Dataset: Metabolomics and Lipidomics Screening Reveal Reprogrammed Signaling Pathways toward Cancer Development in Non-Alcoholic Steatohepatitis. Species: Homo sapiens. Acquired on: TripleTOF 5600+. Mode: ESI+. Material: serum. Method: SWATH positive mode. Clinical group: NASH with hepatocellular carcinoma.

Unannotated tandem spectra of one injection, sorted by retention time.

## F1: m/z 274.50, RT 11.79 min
- ++++ 70-100%: 149.023
- ++ 10-30%: 150.028, 195.101
- + 0-10%: 93.069, 121.029, 133.075, 135.082, 145.098, 161.094, 173.131, 191.106, 193.095, 197.078, 201.048, 203.107, 205.085, 207.103, 211.120, 223.132, 227.115, 235.168, 237.113, 239.120, 239.148, 249.120, 255.118, 266.187, 270.276

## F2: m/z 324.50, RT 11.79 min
- ++++ 70-100%: 215.118, 315.136
- +++ 30-70%: 241.097, 255.113, 283.109
- ++ 10-30%: 187.121, 212.094, 213.102, 216.121, 226.073, 227.118, 240.091, 269.130, 284.115, 287.139, 297.125, 299.137, 301.152, 302.235, 316.140
- + 0-10%: 85.027, 211.087, 229.096, 242.102, 256.112, 271.114, 301.118, 313.158

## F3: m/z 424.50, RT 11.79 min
- ++++ 70-100%: 414.298
- +++ 30-70%: 339.265, 415.303
- ++ 10-30%: 321.256, 340.270, 416.307
- + 0-10%: 133.101, 135.114, 147.115, 149.132, 158.080, 159.116, 161.131, 173.131, 175.147, 177.126, 185.127, 189.161, 201.162, 211.146, 213.161, 215.178, 225.162, 227.178, 238.143, 239.178, 252.158, 322.259

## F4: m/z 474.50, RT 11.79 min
- ++++ 70-100%: 415.305, 454.294, 470.269
- +++ 30-70%: 414.299
- ++ 10-30%: 341.018, 416.306, 429.085, 430.294, 432.309, 445.119, 455.294, 469.185, 471.273, 472.273
- + 0-10%: 207.031, 321.252, 322.260, 339.267, 340.272, 369.124, 422.026, 430.088, 433.322, 446.121, 450.329, 462.263, 464.220, 466.320

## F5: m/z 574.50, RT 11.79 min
- ++++ 70-100%: 470.264
- +++ 30-70%: 414.297, 454.291, 471.266
- ++ 10-30%: 158.912, 204.086, 415.302, 432.306, 449.338, 472.266, 551.223, 555.256, 569.249
- + 0-10%: 197.080, 339.270, 355.265, 379.206, 433.318, 450.333, 455.298, 554.247, 557.281, 560.213, 561.278, 564.276, 565.235, 571.234, 572.278

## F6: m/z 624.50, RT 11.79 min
- ++++ 70-100%: 606.190
- +++ 30-70%: 174.886, 607.191, 610.181
- ++ 10-30%: 180.101, 303.169, 305.184, 355.070, 355.268, 414.300, 605.304, 608.190, 611.188, 611.343, 612.186, 613.359, 614.363, 618.368
- + 0-10%: 212.842, 373.268, 603.300, 608.366, 609.197, 612.341, 617.300, 619.270, 620.281, 622.346

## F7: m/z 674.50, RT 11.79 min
- ++++ 70-100%: 333.144, 461.155, 529.208, 629.225, 665.257
- +++ 30-70%: 315.097, 317.111, 479.166, 511.196, 547.219, 587.211, 630.222, 647.229, 651.307, 652.324, 666.253
- ++ 10-30%: 190.085, 334.146, 347.137, 443.139, 462.157, 512.199, 530.207, 644.144, 648.246, 649.241, 667.309, 672.380

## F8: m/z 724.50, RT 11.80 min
- ++++ 70-100%: 721.215
- +++ 30-70%: 515.107, 722.213
- ++ 10-30%: 311.018, 516.108, 517.120, 705.238
- + 0-10%: 245.069, 295.043, 385.117, 499.125, 518.127, 644.138, 668.120, 687.228, 701.220, 702.105, 703.212, 704.200, 706.248, 707.262, 709.259, 711.341, 712.359, 715.323, 717.207, 719.221, 720.227

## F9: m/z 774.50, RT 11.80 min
- ++++ 70-100%: 755.376, 758.210
- +++ 30-70%: 315.129, 414.301, 415.300, 432.302, 454.284, 590.224, 644.146, 752.207, 753.348, 756.375, 757.401, 758.423, 759.199, 760.053, 760.212, 760.320, 763.400, 766.114, 768.374, 769.389, 770.387
- ++ 10-30%: 429.099, 762.484, 763.284, 764.431, 769.269

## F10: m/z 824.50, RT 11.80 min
- ++++ 70-100%: 414.299, 470.267
- +++ 30-70%: 432.305, 821.261
- ++ 10-30%: 315.135, 415.310, 471.265, 606.196, 801.247, 802.356, 807.198, 810.058, 813.397, 813.511, 814.004, 814.403, 815.328, 818.247, 820.227, 822.270, 822.519

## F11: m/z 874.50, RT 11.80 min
- ++++ 70-100%: 414.297
- +++ 30-70%: 432.311
- ++ 10-30%: 415.301, 450.316, 470.267, 862.493
- + 0-10%: 274.090, 292.105, 339.270, 433.321, 451.323, 454.287, 606.194, 644.147, 845.319, 854.266, 855.178, 855.464, 856.520, 860.245, 860.693, 862.296, 863.379, 863.510, 864.436, 865.394, 866.508, 868.352

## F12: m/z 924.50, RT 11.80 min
- ++++ 70-100%: 900.633
- +++ 30-70%: 414.299, 415.306, 901.631
- ++ 10-30%: 274.090, 432.313, 433.311, 606.178, 910.547, 918.056, 921.308
- + 0-10%: 292.103, 416.312, 451.322, 472.289, 590.208, 644.145, 899.626, 901.231, 901.355, 902.349, 903.901, 905.551, 909.941, 911.449, 913.362, 918.421, 922.610

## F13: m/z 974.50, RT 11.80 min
- ++++ 70-100%: 899.638, 900.636
- +++ 30-70%: 414.300
- ++ 10-30%: 274.089, 292.104, 415.303, 432.307, 450.322, 881.617, 901.639, 953.799, 953.947, 954.090, 954.240, 954.375, 959.674, 960.091
- + 0-10%: 433.316, 953.377, 953.654, 955.472, 959.814, 959.943, 960.232, 960.375, 967.393, 970.925, 972.166

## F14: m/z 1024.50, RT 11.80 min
- ++++ 70-100%: 274.094, 414.302, 470.267, 1006.703
- +++ 30-70%: 292.108, 568.241, 590.218, 938.590, 959.952, 1001.997, 1002.947, 1004.324, 1007.493, 1009.581, 1013.448, 1014.286, 1015.500, 1017.519, 1017.598, 1018.556, 1022.492

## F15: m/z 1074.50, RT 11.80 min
- ++++ 70-100%: 899.636, 900.638, 979.592
- +++ 30-70%: 414.296, 470.265, 980.592, 1059.541, 1060.543
- ++ 10-30%: 204.086, 274.090, 292.098, 415.300, 432.308, 450.313, 606.188, 901.633, 981.585, 982.599, 1017.545, 1056.519, 1057.799, 1058.040, 1060.060, 1061.568, 1062.554, 1069.405
- + 0-10%: 472.283, 1057.302

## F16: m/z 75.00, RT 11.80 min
- ++++ 70-100%: 59.048
- ++ 10-30%: 53.003, 53.039, 69.044
- + 0-10%: 55.052, 56.050, 60.052, 60.079, 61.036, 65.040, 70.062, 72.041, 72.080

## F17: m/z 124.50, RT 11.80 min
- ++++ 70-100%: 118.084
- +++ 30-70%: 58.064, 59.049, 59.072, 65.038
- ++ 10-30%: 69.036, 70.065, 72.079, 73.063, 77.037, 78.037, 79.053, 91.052, 93.059, 100.071, 109.011, 114.088, 119.087, 121.029, 122.094
- + 0-10%: 51.022, 67.051, 68.048, 80.026, 84.956, 93.030, 105.070, 108.076

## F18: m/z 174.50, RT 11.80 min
- ++++ 70-100%: 142.991, 151.073, 165.089
- +++ 30-70%: 114.960, 149.021, 163.037, 164.135
- ++ 10-30%: 73.064, 77.037, 79.053, 81.070, 84.958, 91.053, 93.067, 96.949, 105.068, 117.062, 121.064, 129.073, 135.046, 135.080, 150.067, 153.119, 157.094, 161.093, 162.116, 170.090, 171.021

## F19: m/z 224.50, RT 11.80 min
- ++++ 70-100%: 151.076
- +++ 30-70%: 165.091, 193.086
- ++ 10-30%: 121.064, 149.024, 152.079, 194.089, 205.161, 211.094
- + 0-10%: 77.039, 79.054, 91.055, 105.072, 120.058, 121.031, 123.077, 129.072, 135.081, 145.100, 150.070, 159.064, 165.058, 166.095, 169.101, 203.062, 212.101, 219.177, 220.180

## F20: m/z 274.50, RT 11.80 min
- ++++ 70-100%: 149.024
- ++ 10-30%: 150.028, 195.101
- + 0-10%: 57.070, 121.029, 133.098, 134.095, 135.082, 157.088, 159.114, 161.101, 165.091, 187.096, 189.104, 191.106, 193.107, 201.049, 205.088, 207.101, 211.118, 213.105, 215.109, 233.124, 237.112, 243.119, 255.118, 256.060, 263.102

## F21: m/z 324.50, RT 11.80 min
- ++++ 70-100%: 215.118, 315.136
- +++ 30-70%: 241.098, 255.114, 283.110
- ++ 10-30%: 187.122, 213.100, 216.122, 226.074, 227.119, 240.091, 242.103, 269.128, 284.115, 287.141, 297.124, 301.153, 302.233, 316.140
- + 0-10%: 85.029, 210.090, 212.095, 229.098, 256.112, 270.127, 299.143, 313.156, 317.150

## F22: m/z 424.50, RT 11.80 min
- ++++ 70-100%: 414.299
- +++ 30-70%: 321.259, 339.268, 415.303
- ++ 10-30%: 340.273, 416.304
- + 0-10%: 76.038, 133.100, 135.117, 145.101, 147.116, 149.131, 158.081, 159.116, 161.132, 175.148, 177.128, 187.148, 189.163, 199.148, 201.163, 211.149, 213.163, 215.180, 227.178, 239.179, 252.158, 322.261

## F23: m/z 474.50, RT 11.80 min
- ++++ 70-100%: 454.289, 470.265
- +++ 30-70%: 414.297, 415.302, 471.265
- ++ 10-30%: 339.265, 340.273, 341.016, 416.301, 429.085, 430.291, 432.305, 445.118, 455.294, 472.271
- + 0-10%: 321.256, 337.254, 342.016, 355.265, 412.287, 422.031, 431.297, 433.312, 446.120, 464.213, 465.198, 466.313, 469.189

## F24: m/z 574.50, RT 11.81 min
- ++++ 70-100%: 470.263
- +++ 30-70%: 414.299, 471.267
- ++ 10-30%: 204.087, 355.264, 373.272, 415.301, 432.309, 454.292, 472.264, 560.192
- + 0-10%: 158.913, 197.081, 339.270, 396.042, 449.342, 455.297, 549.301, 551.244, 553.254, 553.388, 555.256, 556.251, 556.318, 557.277, 561.270, 564.294, 567.215

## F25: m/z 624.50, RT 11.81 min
- ++++ 70-100%: 606.187
- +++ 30-70%: 174.886, 607.191, 608.192, 610.182
- ++ 10-30%: 180.100, 305.185, 355.067, 414.300, 603.324, 607.307, 609.339, 611.173, 611.341, 612.187, 613.355, 614.365, 618.358
- + 0-10%: 196.867, 299.138, 373.270, 605.332, 608.317, 609.194, 613.176, 616.342, 619.280, 619.370

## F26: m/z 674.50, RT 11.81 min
- ++++ 70-100%: 529.210, 629.223, 665.238
- +++ 30-70%: 315.098, 333.146, 461.153, 479.162, 511.192, 547.211, 587.208, 630.223, 647.228, 651.305
- ++ 10-30%: 317.111, 443.147, 512.197, 530.207, 546.217, 569.207, 605.216, 644.141, 648.240, 649.233, 652.318, 653.308, 657.337, 663.266, 671.307

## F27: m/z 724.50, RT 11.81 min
- ++++ 70-100%: 721.208
- +++ 30-70%: 515.104, 722.212
- ++ 10-30%: 245.065, 311.015, 516.104, 517.117, 705.236
- + 0-10%: 295.044, 385.114, 499.120, 501.142, 516.291, 519.120, 701.377, 702.205, 702.348, 703.214, 703.317, 706.247, 707.241, 707.320, 708.351, 712.262, 714.379, 718.078, 719.231, 721.348

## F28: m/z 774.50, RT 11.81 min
- ++++ 70-100%: 414.301
- +++ 30-70%: 470.274, 644.156, 755.392, 756.408, 758.220, 759.234, 760.227, 762.073, 762.374, 768.521
- ++ 10-30%: 315.139, 433.327, 449.341, 547.312, 748.229, 751.533, 753.330, 754.377, 757.383, 761.494, 764.440, 766.108, 766.351, 767.200, 769.121, 771.543, 772.394

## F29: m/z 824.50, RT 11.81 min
- ++++ 70-100%: 414.299, 821.253
- +++ 30-70%: 315.131, 343.194, 432.307, 470.269, 805.418, 809.381, 811.382, 814.384, 816.400, 819.325, 822.261, 822.459, 822.521
- ++ 10-30%: 471.264, 747.068, 807.310, 808.278, 808.510, 810.331

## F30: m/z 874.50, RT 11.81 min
- ++++ 70-100%: 414.299
- +++ 30-70%: 432.306
- ++ 10-30%: 415.301, 433.312, 450.318, 470.265, 606.187, 854.269
- + 0-10%: 274.090, 292.109, 339.271, 454.295, 471.271, 472.262, 852.965, 853.392, 853.487, 855.234, 857.596, 860.928, 861.520, 863.589, 864.448, 864.584, 866.373, 866.526, 867.382, 871.480

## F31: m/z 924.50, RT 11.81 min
- ++++ 70-100%: 900.641
- +++ 30-70%: 414.298, 415.301, 901.642
- ++ 10-30%: 274.093, 432.313, 433.316, 470.271, 472.295, 606.185, 608.191, 644.143, 899.612, 901.001, 901.367, 901.486, 902.331, 906.472, 906.612, 909.358, 910.452, 911.367, 912.903, 914.530, 914.746, 920.317, 921.638, 922.411

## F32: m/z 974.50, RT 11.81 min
- ++++ 70-100%: 899.641
- +++ 30-70%: 414.303, 900.645
- ++ 10-30%: 274.096, 415.305, 432.314, 450.322, 901.645, 953.941, 954.094, 954.227, 959.958, 960.099, 965.531
- + 0-10%: 433.314, 644.145, 881.627, 882.638, 902.664, 954.373, 954.537, 955.582, 959.529, 959.809, 960.239, 961.598, 965.679, 966.530

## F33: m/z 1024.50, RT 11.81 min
- ++++ 70-100%: 470.265, 1017.542
- +++ 30-70%: 274.090, 292.101, 414.300, 488.280, 937.548, 953.799, 995.586, 1001.400, 1002.595, 1003.625, 1006.349, 1009.629, 1010.532, 1015.504, 1015.760, 1018.533, 1018.837, 1019.340, 1022.391
- ++ 10-30%: 997.933

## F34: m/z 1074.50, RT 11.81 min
- ++++ 70-100%: 899.636, 979.588
- +++ 30-70%: 274.090, 414.297, 470.264, 900.633, 980.595, 1059.550, 1060.538
- ++ 10-30%: 204.083, 292.098, 432.308, 471.265, 472.274, 568.235, 606.197, 901.646, 981.593, 1017.542, 1018.551, 1048.041, 1052.634, 1055.507, 1056.524, 1057.059, 1061.563, 1065.506, 1066.518

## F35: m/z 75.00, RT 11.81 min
- ++++ 70-100%: 59.048
- ++ 10-30%: 69.043
- + 0-10%: 51.024, 53.000, 53.038, 54.042, 55.054, 57.055, 58.062, 60.048, 60.079, 61.023, 61.038, 65.039, 72.047, 72.078, 73.062

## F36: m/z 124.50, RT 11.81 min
- ++++ 70-100%: 58.064, 118.084
- +++ 30-70%: 59.047, 65.036, 73.063
- ++ 10-30%: 51.023, 55.054, 57.067, 59.071, 63.021, 72.078, 77.037, 88.017, 91.053, 92.054, 93.062, 109.008, 109.060, 114.091, 115.078, 120.050, 121.026, 122.096
- + 0-10%: 53.000, 95.055, 103.051, 107.082, 108.077

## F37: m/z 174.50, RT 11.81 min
- ++++ 70-100%: 114.962, 142.993, 151.074, 165.090
- +++ 30-70%: 77.037, 91.053, 96.948, 121.067, 135.043, 149.023, 159.063, 163.040, 170.096
- ++ 10-30%: 81.068, 84.959, 95.085, 105.032, 105.069, 107.047, 117.066, 133.067, 135.078, 161.100, 163.126, 167.108, 169.073, 171.022, 171.145

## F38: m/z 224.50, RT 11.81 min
- ++++ 70-100%: 151.076, 165.092
- +++ 30-70%: 193.086
- ++ 10-30%: 91.055, 105.071, 121.064, 149.024, 152.078, 166.096, 194.091, 205.159, 211.099
- + 0-10%: 73.066, 77.038, 79.055, 93.071, 111.117, 131.084, 135.082, 145.102, 150.066, 155.069, 159.067, 163.111, 165.053, 195.103, 211.141, 220.187

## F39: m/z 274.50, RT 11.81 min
- ++++ 70-100%: 149.023
- ++ 10-30%: 150.027, 195.100
- + 0-10%: 57.070, 121.027, 135.082, 177.093, 196.105, 201.043, 205.085, 207.101, 209.115, 237.114, 255.110, 256.119, 257.131, 263.107, 265.128, 269.127, 270.122, 270.278

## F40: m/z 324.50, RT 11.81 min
- ++++ 70-100%: 215.117, 315.135
- +++ 30-70%: 241.096, 255.111, 283.108
- ++ 10-30%: 187.121, 212.094, 216.119, 226.072, 227.115, 240.086, 269.128, 287.136, 297.120, 299.137, 301.151, 302.234, 316.135
- + 0-10%: 85.027, 210.091, 213.101, 242.105, 256.119, 284.110, 285.123, 300.142, 312.225, 314.127

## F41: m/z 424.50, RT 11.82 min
- ++++ 70-100%: 414.300
- +++ 30-70%: 339.269, 415.305
- ++ 10-30%: 321.258, 340.273, 416.308
- + 0-10%: 76.039, 121.100, 133.101, 135.116, 145.101, 147.117, 149.132, 158.080, 159.116, 161.133, 173.134, 175.148, 177.126, 199.148, 201.164, 213.164, 215.180, 227.179, 238.145, 239.181, 252.161, 322.263

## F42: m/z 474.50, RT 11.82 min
- ++++ 70-100%: 415.303, 454.293, 470.267
- +++ 30-70%: 414.302, 416.305, 430.294, 471.271
- ++ 10-30%: 337.248, 340.271, 341.018, 412.282, 429.090, 431.300, 432.311, 445.117, 448.307, 455.296, 466.316, 469.165, 472.272
- + 0-10%: 321.257, 322.262, 339.271, 342.021, 433.313, 450.316, 464.212, 466.027

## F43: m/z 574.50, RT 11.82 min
- ++++ 70-100%: 470.267
- +++ 30-70%: 355.262, 414.300, 454.293, 471.266
- ++ 10-30%: 204.085, 373.274, 415.304, 432.317, 449.336, 569.274
- + 0-10%: 158.913, 197.078, 356.264, 391.282, 433.314, 455.294, 472.264, 547.307, 551.219, 554.247, 555.065, 556.284, 560.207, 563.297, 567.320, 571.230, 572.280

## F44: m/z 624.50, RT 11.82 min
- ++++ 70-100%: 606.189
- +++ 30-70%: 174.885, 607.192, 607.305, 610.181, 611.185
- ++ 10-30%: 180.100, 299.139, 305.185, 332.137, 355.069, 355.263, 373.268, 414.300, 431.277, 447.246, 585.327, 605.333, 608.190, 608.305, 611.345, 612.186, 612.335, 613.202, 613.348, 614.366, 618.362, 619.304

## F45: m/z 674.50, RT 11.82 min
- ++++ 70-100%: 461.156, 529.208, 629.224
- +++ 30-70%: 315.097, 333.145, 479.164, 511.194, 530.214, 547.216, 587.210, 630.224, 647.233, 651.316, 661.245, 665.254
- ++ 10-30%: 190.086, 317.113, 443.144, 462.156, 512.205, 648.233, 652.316, 653.307, 665.338, 666.247, 667.306, 668.236, 672.242

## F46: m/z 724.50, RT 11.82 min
- ++++ 70-100%: 721.216
- +++ 30-70%: 515.107, 722.217
- ++ 10-30%: 311.016, 499.121, 516.107, 517.114, 705.238
- + 0-10%: 245.071, 295.038, 369.142, 516.320, 518.127, 644.166, 702.105, 702.383, 703.205, 704.193, 705.377, 706.249, 707.348, 709.267, 711.256, 711.348, 713.363, 718.077, 719.230, 720.234

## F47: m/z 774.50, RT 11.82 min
- ++++ 70-100%: 414.304, 755.396, 756.396, 758.214
- +++ 30-70%: 315.137, 454.272, 547.302, 719.067, 751.391, 753.318, 754.394, 755.229, 757.404, 758.387, 758.567, 759.214, 759.276, 759.363, 760.066, 760.214, 761.337, 761.455, 762.053, 762.379, 763.379, 769.409, 770.377, 772.423

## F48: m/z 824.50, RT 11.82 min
- ++++ 70-100%: 470.267, 819.355
- +++ 30-70%: 414.301, 415.305, 764.435, 801.408, 803.361, 805.192, 805.434, 805.548, 809.378, 815.075, 816.388, 820.458, 821.274, 822.279, 822.477
- ++ 10-30%: 433.317, 803.518, 806.406, 810.189

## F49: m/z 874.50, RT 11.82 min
- ++++ 70-100%: 414.301
- ++ 10-30%: 274.094, 415.303, 432.311, 450.329, 470.265, 606.189, 855.206, 859.924, 861.235, 867.523, 869.372
- + 0-10%: 204.086, 292.102, 345.147, 471.267, 590.215, 607.195, 839.506, 844.394, 854.337, 855.334, 855.581, 860.379, 863.463, 865.406, 866.385, 868.513

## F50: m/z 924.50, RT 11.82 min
- ++++ 70-100%: 900.631
- +++ 30-70%: 414.301, 415.303, 901.633
- ++ 10-30%: 274.094, 416.308, 432.307, 472.308, 606.193, 900.874, 900.984, 901.114, 901.400, 901.487, 903.360, 904.311, 905.387, 905.708, 906.129, 906.247, 906.397, 907.438, 911.349, 913.586, 916.483, 916.646, 917.378, 919.419

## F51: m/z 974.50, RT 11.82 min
- ++++ 70-100%: 899.632
- +++ 30-70%: 414.302, 900.640
- ++ 10-30%: 274.094, 292.103, 415.304, 432.310, 433.314, 450.328, 881.628, 901.655, 953.805, 953.947, 954.088, 954.225, 954.379, 959.662, 959.802, 959.941, 960.102
- + 0-10%: 902.650, 953.662, 954.515, 955.614, 959.522, 960.237, 965.381, 971.373
